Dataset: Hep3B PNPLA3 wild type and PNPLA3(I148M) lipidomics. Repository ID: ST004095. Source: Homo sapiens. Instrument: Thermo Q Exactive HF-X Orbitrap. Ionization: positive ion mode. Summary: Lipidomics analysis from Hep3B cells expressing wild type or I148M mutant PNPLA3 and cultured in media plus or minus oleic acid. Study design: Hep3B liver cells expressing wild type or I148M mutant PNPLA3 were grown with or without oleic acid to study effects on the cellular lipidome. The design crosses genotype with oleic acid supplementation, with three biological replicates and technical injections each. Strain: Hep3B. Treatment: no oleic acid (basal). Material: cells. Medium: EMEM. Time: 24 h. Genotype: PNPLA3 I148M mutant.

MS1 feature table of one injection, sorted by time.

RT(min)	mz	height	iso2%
21.12	604.6023	2.2e6	-
21.12	1867.6597	1.5e6	-
21.13	666.6575	2.4e6	-
21.13	526.4310	1.6e6	-
21.13	1841.6497	1.4e6	-
21.13	970.8710	1.4e6	-
21.13	888.8751	1.1e6	-
21.13	232.7139	1.0e6	-
21.15	925.7635	6.8e6	33
21.15	946.8760	4.3e6	-
21.15	896.9294	3.6e6	-
21.15	912.8407	3.2e6	-
21.15	897.9215	2.3e6	-
21.15	913.8570	1.9e6	-
21.16	1796.5845	4.5e6	84
21.16	945.8623	4.0e6	-
21.16	1816.6350	2.8e6	-
21.16	226.2035	2.5e6	-
21.16	226.2103	2.3e6	-
21.16	226.4546	1.8e6	-
21.16	614.4835	1.6e6	-
21.16	888.8086	1.2e6	-
21.16	226.4605	1.2e6	-
21.18	1770.5760	5.2e6	91
21.21	1503.3913	6.2e6	-
21.21	886.4853	5.8e6	-
21.21	871.2478	5.6e6	-
21.21	1744.5493	5.4e6	79
21.21	219.6997	4.2e6	-
21.21	872.2384	3.8e6	-
21.21	887.5003	3.3e6	-
21.21	219.7064	3.1e6	-
21.21	219.9508	2.2e6	-
21.21	658.5956	1.8e6	-
21.22	899.7444	7.2e6	-
21.22	640.6033	5.1e6	-
21.22	1886.7453	3.7e6	-
21.22	219.9568	1.8e6	-
21.22	1506.3375	1.8e6	-
21.22	302.7887	1.3e6	-
21.24	214.4379	3.8e6	-
21.25	1475.3698	6.5e6	66
21.25	1718.5322	5.8e6	71
21.25	214.4406	4.3e6	-
21.25	213.4528	1.6e6	-
21.27	1692.5175	6.2e6	-
21.27	213.1960	3.0e6	-
21.27	213.2023	2.4e6	-
21.27	1527.4006	2.2e6	-
21.27	213.4470	1.7e6	-
21.28	873.7299	6.7e6	26
21.28	845.5708	4.0e6	-
21.30	1450.3598	5.5e6	-
21.30	1315.2022	4.4e6	48
21.30	1449.3552	3.5e6	-
21.30	1455.3137	2.0e6	-
21.30	523.4718	1.3e6	-
21.31	1237.1550	6.7e6	38
21.31	1859.7258	4.4e6	91
21.31	671.5741	2.6e6	-
21.31	981.8655	1.8e6	-
21.31	910.7909	1.5e6	-
21.31	371.4344	1.1e6	-
21.31	628.4996	8.6e5	-
21.31	826.7772	6.2e5	-
21.33	614.5871	5.8e6	-
21.33	1194.1122	4.3e6	-
21.33	1834.7137	2.8e6	-
21.33	243.2107	2.5e6	-
21.33	257.2263	2.3e6	-
21.33	287.2730	2.2e6	-
21.33	215.1793	1.9e6	-
21.33	1216.0963	1.9e6	-
21.33	697.5896	1.8e6	-
21.33	1885.7443	1.5e6	-
21.33	273.2575	1.4e6	-
21.33	247.2417	1.4e6	-
21.33	367.3356	1.3e6	-
21.33	916.8319	1.3e6	-
21.33	1268.1283	1.1e6	-
21.33	219.2107	1.0e6	-
21.33	217.1949	7.9e5	-
21.33	313.2884	7.6e5	-
21.34	383.3670	3.1e6	-
21.34	1341.2197	2.3e6	52
21.34	949.8183	1.7e6	-
21.34	1887.7492	1.5e6	-
21.34	658.5100	1.3e6	-
21.34	229.1949	1.0e6	-
21.34	703.6548	8.3e5	-
21.34	649.5925	7.2e5	-
21.36	383.3307	1.7e6	-
21.36	954.8479	1.6e6	-
21.36	1251.1703	1.5e6	-
21.36	565.5661	1.0e6	-
21.36	1000.8986	9.4e5	-
21.36	256.2633	8.4e5	-
21.36	988.8368	7.0e5	-
21.36	403.2323	5.8e5	-
21.37	1032.8943	3.6e6	-
21.37	890.8174	3.4e6	-
21.37	850.7846	1.8e6	-
21.37	876.8015	1.2e6	-
21.37	645.5812	1.0e6	-
21.37	986.8801	9.1e5	-
21.37	1755.6213	6.9e5	-
21.39	746.6583	3.5e6	-
21.39	939.7780	2.9e6	21
21.39	974.8726	2.7e6	25
21.39	935.8035	2.1e6	-
21.39	961.8183	1.7e6	-
21.39	1367.2343	1.7e6	48
21.39	877.8048	1.1e6	-
21.39	584.4730	1.0e6	-
21.39	1394.2544	8.8e5	-
21.39	617.5509	8.3e5	-
21.39	739.5755	8.1e5	-
21.39	1304.2056	7.8e5	-
21.39	961.8971	6.5e5	-
21.39	927.0421	6.2e5	-
21.40	942.8485	2.3e6	-
21.40	862.8211	1.4e6	-
21.40	1594.4549	1.2e6	-
21.40	271.1515	1.1e6	-
21.40	725.6082	8.3e5	-
21.40	1567.4343	7.2e5	63
21.40	1051.9139	6.7e5	-
21.42	619.5660	4.5e6	12
21.42	864.8000	3.2e6	-
21.42	885.0853	1.4e6	-
21.42	851.7884	1.3e6	-
21.42	1793.6425	1.1e6	72
21.42	760.5820	1.0e6	-
21.42	886.0745	8.3e5	-
21.42	902.8176	8.2e5	-
21.42	512.3005	7.7e5	-
21.42	1542.4193	7.7e5	-
21.42	1329.2203	6.8e5	-
21.43	948.8578	6.0e6	24
21.43	913.7621	5.4e6	29
21.43	591.5345	4.2e6	-
21.43	1767.6330	2.5e6	78
21.43	563.5398	1.5e6	-
21.43	901.6991	8.2e5	-
21.43	223.2040	6.3e5	-
21.45	1034.9102	4.7e6	39
21.45	836.8061	3.1e6	-
21.45	644.4942	9.0e5	-
21.45	1061.9293	7.5e5	-
21.45	226.9514	7.4e5	-
21.45	1060.9258	6.5e5	-
21.45	1065.9262	6.5e5	-
21.45	1277.1884	6.3e5	-
21.45	1014.8531	5.9e5	-
21.46	593.5501	5.4e6	-
21.46	970.8792	3.2e6	-
21.46	700.6069	1.5e6	-
21.46	1741.6168	1.5e6	-
21.46	986.8862	1.1e6	-
21.46	234.0971	9.6e5	-
21.46	1303.2019	8.3e5	-
21.46	504.0407	7.5e5	-
21.46	384.3704	6.2e5	-
21.48	565.5187	3.9e6	-
21.48	887.7468	3.9e6	17
21.48	922.8426	3.6e6	20
21.48	1265.1879	3.1e6	-
21.48	1716.6027	1.1e6	-
21.48	756.6655	7.7e5	-
21.48	246.1011	7.1e5	-
21.48	874.3259	6.5e5	-
21.49	654.6183	5.5e6	-
21.49	980.8636	5.1e6	-
21.49	1928.7911	2.0e6	-
21.49	1318.2219	1.7e6	-
21.49	1317.2184	1.1e6	-
21.49	1503.4003	9.3e5	-
21.49	381.3516	7.0e5	-
21.49	1013.8486	7.0e5	-
21.50	1593.4485	2.0e6	60
21.50	338.3414	1.4e6	-
21.50	810.7906	1.2e6	-
21.50	987.8339	8.6e5	-
21.52	1010.9013	4.2e6	-
21.52	765.5938	3.1e6	-
21.52	996.8943	1.3e6	-
21.52	1386.2019	1.1e6	-
21.52	203.1794	1.0e6	-
21.52	600.4680	1.0e6	-
21.52	273.2575	9.7e5	-
21.52	217.1949	7.3e5	-
21.52	739.7027	6.6e5	-
21.52	408.3683	6.0e5	-
21.54	727.6385	3.0e6	-
21.54	257.2263	2.1e6	-
21.54	243.2107	2.0e6	-
21.54	259.2418	1.8e6	-
21.54	287.2731	1.7e6	-
21.54	1476.2418	1.7e6	63
21.54	963.9047	1.6e6	-
